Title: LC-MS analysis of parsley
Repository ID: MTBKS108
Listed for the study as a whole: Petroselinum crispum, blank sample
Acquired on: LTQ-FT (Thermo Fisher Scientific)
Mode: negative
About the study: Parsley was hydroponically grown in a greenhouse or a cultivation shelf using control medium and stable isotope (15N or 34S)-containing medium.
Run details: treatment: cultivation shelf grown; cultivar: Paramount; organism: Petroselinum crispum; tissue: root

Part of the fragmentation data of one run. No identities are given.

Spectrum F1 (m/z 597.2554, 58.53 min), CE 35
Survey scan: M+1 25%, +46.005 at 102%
{"mzs": [241.189, 253.201, 259.116, 272.162, 277.187, 401.193, 535.219, 541.081, 553.370, 579.294], "intensities": [15, 12, 100, 25, 12, 24, 29, 17, 28, 16]}

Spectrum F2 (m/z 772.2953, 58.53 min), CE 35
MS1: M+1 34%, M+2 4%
{"mzs": [306.173, 307.144, 308.197, 546.001, 561.276, 562.450, 636.190, 637.429, 638.320, 756.044], "intensities": [14, 11, 13, 11, 11, 14, 11, 16, 100, 10]}

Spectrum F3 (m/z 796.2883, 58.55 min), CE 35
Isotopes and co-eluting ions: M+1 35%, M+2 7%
{"mzs": [375.169, 486.220, 504.257, 505.300, 538.240, 667.309, 744.375, 762.400, 778.314, 779.303], "intensities": [36, 50, 100, 17, 37, 15, 19, 17, 51, 15]}

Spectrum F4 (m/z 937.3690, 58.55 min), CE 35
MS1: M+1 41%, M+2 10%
{"mzs": [272.163, 391.379, 535.408, 630.214, 664.290, 747.355, 808.264, 893.112, 901.311, 919.199], "intensities": [23, 13, 2, 5, 100, 3, 35, 3, 2, 13]}

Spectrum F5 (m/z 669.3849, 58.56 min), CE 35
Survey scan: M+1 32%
{"mzs": [461.522, 507.398, 651.431], "intensities": [11, 100, 2]}

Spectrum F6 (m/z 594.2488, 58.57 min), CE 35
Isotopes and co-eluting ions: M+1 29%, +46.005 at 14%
{"mzs": [179.102, 191.971, 209.978, 254.044, 272.181, 321.240, 433.326, 465.343, 542.509, 576.177], "intensities": [20, 5, 13, 91, 100, 13, 7, 29, 7, 42]}

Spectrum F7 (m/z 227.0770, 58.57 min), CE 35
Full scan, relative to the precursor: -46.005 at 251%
{"mzs": [180.993, 183.176, 207.161, 209.122], "intensities": [100, 5, 3, 4]}

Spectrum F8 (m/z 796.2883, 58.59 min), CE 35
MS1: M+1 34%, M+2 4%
{"mzs": [375.217, 486.223, 504.233, 505.225, 538.183, 667.320, 744.361, 762.259, 778.297, 779.367], "intensities": [32, 48, 100, 18, 37, 15, 14, 18, 51, 18]}

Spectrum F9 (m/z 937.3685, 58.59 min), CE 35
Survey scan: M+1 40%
{"mzs": [272.183, 306.068, 357.307, 391.407, 535.262, 630.306, 664.209, 808.352, 919.337], "intensities": [21, 3, 2, 12, 2, 5, 100, 22, 6]}

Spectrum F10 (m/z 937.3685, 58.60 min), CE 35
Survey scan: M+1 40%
{"mzs": [272.166, 273.179, 306.110, 391.390, 630.021, 664.252, 665.323, 808.364, 809.267, 920.019], "intensities": [28, 14, 7, 11, 8, 100, 98, 17, 28, 17]}

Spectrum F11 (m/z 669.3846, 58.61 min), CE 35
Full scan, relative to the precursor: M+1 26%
{"mzs": [461.508, 489.535, 507.384, 651.379], "intensities": [15, 3, 100, 4]}

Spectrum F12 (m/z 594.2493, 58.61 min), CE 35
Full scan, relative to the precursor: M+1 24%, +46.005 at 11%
{"mzs": [178.977, 210.122, 254.194, 272.170, 444.337, 465.368, 544.157, 550.394, 562.447, 576.375], "intensities": [19, 9, 77, 100, 7, 27, 6, 5, 6, 37]}
